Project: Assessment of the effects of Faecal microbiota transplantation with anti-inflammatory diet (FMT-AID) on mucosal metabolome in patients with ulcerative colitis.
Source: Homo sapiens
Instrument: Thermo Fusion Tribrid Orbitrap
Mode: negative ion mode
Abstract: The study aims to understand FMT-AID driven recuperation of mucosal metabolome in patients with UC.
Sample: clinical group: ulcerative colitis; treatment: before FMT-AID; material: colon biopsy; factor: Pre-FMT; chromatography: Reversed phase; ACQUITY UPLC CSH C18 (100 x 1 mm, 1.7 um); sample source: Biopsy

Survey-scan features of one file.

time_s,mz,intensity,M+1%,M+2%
314,373.1731,1.2e4,-,-
314,149.0277,8.4e3,-,-
314,172.0615,7.3e3,-,-
314,208.9342,7.0e3,-,-
314,208.0544,6.5e3,-,-
314,306.9192,5.4e3,-,-
315,364.1533,7.2e4,-,-
315,482.2164,3.3e4,-,-
315,450.0884,1.9e4,-,-
315,315.1676,9.0e3,-,-
315,300.9024,8.7e3,-,-
315,588.0754,8.6e3,-,-
315,182.0458,8.6e3,-,-
315,365.1468,7.2e3,-,-
315,457.0470,7.0e3,-,-
317,185.0431,7.5e4,-,-
317,202.0333,2.9e4,-,-
317,251.1138,2.0e4,-,-
317,261.9784,1.6e4,-,-
317,245.1144,1.6e4,-,-
317,316.1516,1.2e4,-,-
317,579.0274,8.0e3,-,-
317,237.0617,7.4e3,-,-
317,320.8865,7.3e3,-,-
317,607.0780,6.7e3,-,-
319,221.0932,3.3e4,-,-
319,346.1622,1.4e4,-,-
319,89.0334,1.3e4,-,-
319,143.0711,1.2e4,-,-
319,162.0196,1.2e4,-,-
319,201.0769,7.5e3,-,-
319,174.9812,6.1e3,-,-
321,144.0665,9.0e4,-,-
321,612.3479,3.4e4,22,-
321,158.9409,2.0e4,-,-
321,167.0329,1.6e4,-,-
321,426.5611,8.9e3,-,-
321,248.0777,7.8e3,-,-
322,267.1087,2.6e4,-,-
322,537.0030,1.0e4,-,-
322,89.0153,9.4e3,-,-
322,485.5632,7.7e3,-,-
324,628.0703,7.2e4,23,-
324,394.0107,5.3e4,-,-
324,348.0052,4.4e4,-,-
324,401.0282,4.3e4,-,-
324,407.0451,2.8e4,-,-
324,393.1782,2.7e4,-,-
324,469.0156,2.6e4,-,-
324,351.0134,2.5e4,-,-
324,443.9932,2.1e4,-,-
324,343.1989,2.0e4,-,-
324,298.1411,2.0e4,-,-
324,329.0289,1.5e4,-,-
324,387.1888,9.5e3,-,-
324,235.1089,9.2e3,-,-
324,475.0327,9.2e3,-,-
324,139.0164,5.3e3,-,-
326,206.9727,3.4e4,-,-
326,112.9990,2.0e4,-,-
326,184.9930,9.2e3,-,-
328,497.1892,4.2e4,-,-
328,464.2153,3.8e4,-,-
328,583.3604,3.7e4,-,-
328,602.2797,2.6e4,-,-
328,304.5262,1.9e4,-,-
328,345.0529,1.8e4,-,-
328,160.9391,1.1e4,-,-
328,221.0103,9.9e3,-,-
328,468.5605,9.2e3,-,-
328,112.0039,8.0e3,-,-
328,478.0673,7.8e3,-,-
328,130.9288,7.4e3,-,-
328,201.1133,6.8e3,-,-
328,218.9635,6.5e3,-,-
330,259.0760,3.6e4,-,-
330,291.0447,2.1e4,-,-
330,547.3156,1.6e4,-,-
330,328.1880,1.4e4,-,-
330,272.1618,1.2e4,-,-
330,366.1308,1.1e4,-,-
330,513.2680,1.1e4,-,-
330,360.1414,8.3e3,-,-
330,113.0606,6.6e3,-,-
331,400.1980,8.3e4,-,-
331,667.0926,7.0e4,21,-
331,227.1402,6.3e4,11,-
331,227.1038,4.3e4,-,-
331,732.2888,3.9e4,-,-
331,468.3194,3.6e4,-,-
331,513.3409,2.9e4,32,-
331,230.9654,2.7e4,-,-
331,609.2868,1.8e4,-,-
331,295.1277,1.2e4,-,-
331,565.2631,1.2e4,-,-
331,689.0744,1.2e4,-,-
331,90.9975,1.1e4,-,-
331,650.0524,1.0e4,-,-
331,829.4793,9.9e3,-,-
331,150.9818,7.7e3,-,-
331,316.5319,7.6e3,-,-
331,204.9667,6.4e3,-,-
331,138.9801,6.1e3,-,-
333,219.0511,5.3e4,-,-
333,295.1400,3.9e4,-,-
333,302.1360,3.2e4,-,-
333,699.3801,2.4e4,-,-
333,219.0875,2.4e4,-,-
333,125.0243,1.8e4,-,-
333,544.2264,1.8e4,-,-
333,393.1418,1.6e4,-,-
333,249.0382,1.5e4,-,-
333,141.0192,1.2e4,-,-
333,143.9349,6.6e3,-,-
335,208.0616,5.1e4,-,-
335,90.9938,4.5e4,-,-
335,127.0399,2.3e4,-,-
335,89.0257,1.3e4,-,-
335,293.1145,1.3e4,-,-
335,649.0820,1.1e4,-,-
335,99.0450,1.1e4,-,-
335,101.0606,8.2e3,-,-
337,399.1888,2.6e4,-,-
337,289.8856,1.9e4,-,-
337,374.1572,1.3e4,-,-
337,330.1673,1.2e4,-,-
337,429.2105,1.1e4,-,-
337,144.1029,1.0e4,-,-
337,73.0293,7.9e3,-,-
337,225.0171,7.6e3,-,-
337,391.9005,6.4e3,-,-
337,390.8746,6.3e3,-,-
337,156.8948,6.2e3,-,-
338,275.0321,8.0e4,-,-
338,142.0508,5.4e4,-,-
338,320.0124,3.3e4,-,-
338,326.0295,3.2e4,-,-
338,148.0437,2.6e4,-,-
338,289.9798,2.5e4,-,-
338,516.2424,2.3e4,-,-
338,248.0131,1.6e4,-,-
338,191.0539,1.4e4,-,-
338,334.9771,1.2e4,-,-
338,523.2159,1.0e4,-,-
338,388.1728,9.5e3,-,-
338,116.9145,8.8e3,-,-
338,174.9308,6.4e3,-,-
340,387.9999,1.3e4,-,-
340,386.0489,1.3e4,-,-
340,190.0595,1.2e4,-,-
340,208.9336,8.6e3,-,-
340,161.0818,7.1e3,-,-
340,91.0990,5.6e3,-,-
342,428.2881,6.6e4,23,-
342,291.0989,2.9e4,-,-
342,298.1774,1.5e4,-,-
342,427.2203,1.0e4,-,-
342,529.2631,9.7e3,-,-
342,461.1892,9.0e3,-,-
342,229.1559,8.9e3,-,-
342,232.9446,8.5e3,-,-
342,85.0293,8.4e3,-,-
342,199.0013,7.8e3,-,-
342,218.9635,6.9e3,-,-
342,476.5579,6.0e3,-,-
342,134.8647,5.9e3,-,-
342,237.0618,5.8e3,-,-
342,232.9352,5.1e3,-,-
344,314.1724,2.6e4,-,-
344,518.2107,1.5e4,-,-
344,188.0353,1.1e4,-,-
344,150.9825,9.0e3,-,-
344,253.0468,7.0e3,-,-
344,469.5914,7.0e3,-,-
345,259.1301,7.6e4,-,-
345,179.0575,6.9e4,-,-
345,508.2052,6.4e4,-,-
345,284.1618,2.6e4,-,-
345,220.0616,2.4e4,-,-
345,322.1410,1.1e4,-,-
345,754.3021,8.9e3,-,-
345,431.1787,8.2e3,-,-
345,385.8677,7.5e3,-,-
345,299.9243,6.7e3,-,-
345,311.9347,5.8e3,-,-
347,190.0511,3.5e4,-,-
347,128.0174,3.5e4,-,-
347,222.9848,1.7e4,-,-
347,590.2796,1.4e4,-,-
347,291.1088,1.2e4,-,-
347,172.0074,1.1e4,-,-
347,444.2102,9.8e3,-,-
347,356.1829,9.8e3,-,-
347,180.0666,7.6e3,-,-
347,241.8922,6.2e3,-,-
349,160.0403,2.7e4,-,-
349,204.0303,2.6e4,-,-
349,89.0256,1.2e4,-,-
349,433.8718,7.9e3,-,-
349,544.2740,7.6e3,-,-
